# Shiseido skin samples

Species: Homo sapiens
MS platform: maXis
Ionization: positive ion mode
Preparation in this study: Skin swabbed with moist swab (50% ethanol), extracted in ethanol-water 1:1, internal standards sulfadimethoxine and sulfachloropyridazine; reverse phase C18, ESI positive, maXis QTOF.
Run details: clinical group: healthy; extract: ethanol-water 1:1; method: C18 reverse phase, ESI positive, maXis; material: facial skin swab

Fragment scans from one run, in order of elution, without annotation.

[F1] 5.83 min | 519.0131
strong (>30%): 137.065 306.900 427.089 475.455 498.493 498.980 507.501 517.326
medium (5-30%): 291.880 305.208 412.279 500.995 507.993 517.274

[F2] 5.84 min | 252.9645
strong (>30%): 157.097 179.103 185.909 204.912 211.956 216.947 219.227 229.045 229.064 231.930 234.921 234.956 239.935 248.932

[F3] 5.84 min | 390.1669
strong (>30%): 238.878 243.163 283.893 287.108 308.832 328.926 360.203 367.148 368.893 370.886 385.153 386.160 388.160 388.352

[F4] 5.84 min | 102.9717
strong (>30%): 84.960
medium (5-30%): 79.018 102.970
weak (<5%): 85.876

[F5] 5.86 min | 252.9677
strong (>30%): 216.939 217.932 230.932 234.954 235.952 236.944
medium (5-30%): 178.134 179.068 180.918 223.932 228.930 229.999 241.935 249.936

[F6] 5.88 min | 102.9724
strong (>30%): 79.019 84.962 88.023 97.029
medium (5-30%): 101.024

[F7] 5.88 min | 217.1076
strong (>30%): 217.105
medium (5-30%): 125.094 174.976 184.954
weak (<5%): 134.941 182.970 215.032

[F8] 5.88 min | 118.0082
strong (>30%): 100.023

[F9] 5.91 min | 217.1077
strong (>30%): 217.106
medium (5-30%): 84.095 97.096 174.969 183.952 193.032 195.113 199.163
weak (<5%): 159.058

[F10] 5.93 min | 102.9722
strong (>30%): 79.018 84.961 88.026 90.021 97.031

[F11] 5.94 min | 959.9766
strong (>30%): 344.175 553.250 659.035 689.687 730.651 759.340 796.674 813.717 828.770 839.598 842.722 896.299 898.948 957.632

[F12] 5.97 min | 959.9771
strong (>30%): 959.965
medium (5-30%): 415.788 443.060 494.213 495.275 578.840 634.160 639.690 782.436 788.987 804.126 826.968 834.994 899.602

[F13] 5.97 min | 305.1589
strong (>30%): 305.158
medium (5-30%): 91.055 107.084 223.891 276.946 288.924 297.904
weak (<5%): 254.906 292.062

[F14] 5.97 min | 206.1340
strong (>30%): 84.963 109.101 147.058 167.025 188.975
medium (5-30%): 173.129

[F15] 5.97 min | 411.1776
strong (>30%): 411.173
medium (5-30%): 223.135 243.169 261.174 287.189 288.181 305.200 313.205 314.219 331.217 369.031 393.161 395.182 409.291

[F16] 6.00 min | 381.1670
strong (>30%): 279.183 301.206 319.214 363.151
medium (5-30%): 207.056 225.160 241.149 243.164 247.945 261.176 283.191 322.914 365.191 371.820

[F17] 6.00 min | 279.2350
strong (>30%): 95.084 111.118 137.131 163.152 179.183 184.944 185.901 254.879 268.131 275.081 279.237
medium (5-30%): 101.061 205.159 220.216

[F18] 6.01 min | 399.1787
strong (>30%): 381.161 399.176
medium (5-30%): 142.938 241.146 243.167 261.173 283.198 301.207 302.209 319.214 320.217 339.250 363.153 382.167

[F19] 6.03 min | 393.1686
strong (>30%): 243.167 247.082 263.221 287.198 297.241 305.370 305.859 316.862 331.213 344.875 349.227 362.854 377.412 391.205

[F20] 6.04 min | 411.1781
strong (>30%): 140.074 164.068 174.972 175.115 241.149 243.160 259.162 279.173 287.189 368.883 372.842 390.887 393.164 408.748

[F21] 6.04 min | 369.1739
strong (>30%): 369.171
medium (5-30%): 142.937 241.105 280.929 296.298 305.679 321.114 327.144 327.168 329.193 329.883 350.147 367.140 367.241

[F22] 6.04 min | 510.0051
strong (>30%): 392.828 412.490 431.164 435.769 445.160 453.493 493.118 494.817 498.494 498.982 507.490 508.011
medium (5-30%): 289.883 351.701

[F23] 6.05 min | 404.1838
strong (>30%): 261.173 283.260 319.206 381.162 382.157 385.157 388.181 399.170
medium (5-30%): 85.112 227.230 241.145 262.167 303.175 402.365

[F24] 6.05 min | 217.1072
strong (>30%): 217.105
medium (5-30%): 150.018 177.103 199.061 200.924 204.056

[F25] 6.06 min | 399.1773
strong (>30%): 381.162 399.172
medium (5-30%): 136.917 241.149 243.162 261.177 279.192 283.199 301.203 319.215 329.199 363.151 382.163
weak (<5%): 277.167

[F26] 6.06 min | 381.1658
strong (>30%): 301.207 319.213 381.162
medium (5-30%): 190.956 241.157 242.151 243.168 261.168 279.187 283.201 284.202 316.852 320.221 363.149

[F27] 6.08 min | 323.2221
strong (>30%): 323.222
medium (5-30%): 180.149 207.058 212.919 224.923 251.081 263.917 277.102 282.869 295.102 309.910 321.251
weak (<5%): 233.981 287.208

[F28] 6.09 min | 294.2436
strong (>30%): 93.072 151.109 203.918 235.060 253.072 256.871 259.206 265.072 271.148 277.049 278.936 292.151
medium (5-30%): 194.163 277.196

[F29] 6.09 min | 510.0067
strong (>30%): 227.200 370.194 480.495 498.494 507.501
medium (5-30%): 320.969 326.378 380.788 383.017 398.696 466.143 498.997 499.530 510.003

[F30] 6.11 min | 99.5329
strong (>30%): 79.019 88.025
medium (5-30%): 88.006 91.025 97.029
weak (<5%): 87.106

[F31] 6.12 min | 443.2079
strong (>30%): 443.206
medium (5-30%): 119.086 253.912 271.919 352.185 364.253 365.144 419.181 420.260 426.166 428.972 437.191 441.176 441.219

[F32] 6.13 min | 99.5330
strong (>30%): 79.019 88.024 97.030
medium (5-30%): 82.018 96.011

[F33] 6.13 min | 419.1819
strong (>30%): 341.265 419.179
medium (5-30%): 277.010 365.145 383.162 398.857 401.163
weak (<5%): 313.198 322.159 342.277 353.822 398.161 398.758 407.369

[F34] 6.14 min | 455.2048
strong (>30%): 437.186 455.201
medium (5-30%): 243.162 261.175 320.878 323.212 351.356 352.400 375.246 389.864 420.230 427.839 438.191 453.246

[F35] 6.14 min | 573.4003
strong (>30%): 573.398
medium (5-30%): 369.891 444.842 557.994
weak (<5%): 89.061 265.958 361.337 416.302 433.776 454.503 467.831 486.516 520.793 542.641

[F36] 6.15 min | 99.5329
strong (>30%): 79.019 88.023 97.031

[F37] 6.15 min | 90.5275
strong (>30%): 88.026
medium (5-30%): 79.020 88.063

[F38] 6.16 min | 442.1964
strong (>30%): 401.163 419.178 437.190 442.191
medium (5-30%): 193.076 222.970 240.989 333.194 363.303 365.141 369.149 383.153 402.172 438.190

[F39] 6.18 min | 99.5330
strong (>30%): 79.019 88.024 97.031
medium (5-30%): 80.993 89.025 91.029 96.006

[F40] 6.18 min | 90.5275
strong (>30%): 79.017 88.023
medium (5-30%): 75.683

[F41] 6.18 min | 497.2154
strong (>30%): 275.117 293.128 497.211
medium (5-30%): 192.948 239.093 272.959 290.967 294.142 323.086 338.890 403.106 479.201 481.217 494.515

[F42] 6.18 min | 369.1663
strong (>30%): 172.938 190.956 192.957 272.889 351.153 369.164
medium (5-30%): 154.937 162.068 178.066 211.957 299.902 331.886 333.153 350.873

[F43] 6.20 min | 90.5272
strong (>30%): 79.019 88.026
medium (5-30%): 88.182 88.793

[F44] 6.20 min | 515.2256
strong (>30%): 293.131 497.210 515.218
medium (5-30%): 254.948 257.104 275.114 290.970 303.109 323.085 341.107 385.080 403.091 498.218 499.204

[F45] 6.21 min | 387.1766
strong (>30%): 190.953 368.880 369.161 387.172
medium (5-30%): 154.927 253.133 314.864 330.886 331.388 333.141 348.885 350.866 351.155 385.306

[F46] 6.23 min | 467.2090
strong (>30%): 467.203
medium (5-30%): 198.968 242.958 311.085 355.081 385.282
weak (<5%): 230.112 312.083 338.936 339.887 344.138 394.288 417.817 446.856

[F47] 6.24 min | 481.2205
strong (>30%): 162.989 272.861 293.130 377.093 388.119 400.073 471.282 481.226
medium (5-30%): 145.028 210.967 272.963 278.142 282.864 365.253

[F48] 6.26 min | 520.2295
strong (>30%): 497.205 498.491 499.216 520.229
medium (5-30%): 245.931 275.113 293.127 498.998 501.204 504.392 508.003 515.208 517.226 518.388

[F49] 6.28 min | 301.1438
strong (>30%): 95.086 161.065 170.156 207.015 219.088 240.139 245.067 251.915 272.884 275.140 276.152 281.047 282.721 299.059

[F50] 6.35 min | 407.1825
strong (>30%): 174.937 207.058 223.935 228.972 333.854 370.892 389.207 398.203 399.042 407.178
medium (5-30%): 233.068 304.182 311.189 334.834

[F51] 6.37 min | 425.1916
strong (>30%): 407.179 425.185
medium (5-30%): 174.937 192.950 293.178 311.188 321.144 329.202 357.133 389.162 408.180
weak (<5%): 210.962 212.953 409.165

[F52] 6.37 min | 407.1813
strong (>30%): 389.164 407.178
medium (5-30%): 174.940 210.965 216.929 219.017 227.101 265.185 351.866 366.877 372.004 388.853 398.018 405.132

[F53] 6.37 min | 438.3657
strong (>30%): 438.359
medium (5-30%): 228.973 239.096 277.250 283.177 294.876 323.883 356.099 369.883 379.279 409.847 422.354 425.193 427.015

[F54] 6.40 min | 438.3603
strong (>30%): 133.084 168.033 212.068 292.902 331.891 364.862 395.184 405.247 409.953 425.997 427.835 428.841 434.684 438.360

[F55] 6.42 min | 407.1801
strong (>30%): 173.995 175.114 193.002 205.911 234.864 241.942 281.183 303.180 365.000 369.387 389.173 407.184
medium (5-30%): 339.694 388.919

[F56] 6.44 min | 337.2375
strong (>30%): 199.061 243.866 266.838 274.341 279.086 290.198 330.923
medium (5-30%): 224.894 268.060 308.903

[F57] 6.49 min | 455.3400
strong (>30%): 433.192 439.205 455.338
medium (5-30%): 133.059 253.911 352.244 392.003 414.739 426.859 430.238 431.049 442.675 451.217 453.298

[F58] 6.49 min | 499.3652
strong (>30%): 89.061 117.090 133.085 476.280 499.364
medium (5-30%): 109.098 149.145 284.127 313.196 340.401 361.365 462.328 477.272 480.495

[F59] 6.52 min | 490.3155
strong (>30%): 301.170 490.314
medium (5-30%): 167.110 215.108 254.214 290.899 304.204 366.201 438.139 438.819 454.993 479.322 487.297 487.815

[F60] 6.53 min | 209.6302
strong (>30%): 151.147 167.023 185.122 191.161 192.196 199.061
medium (5-30%): 109.099 185.818
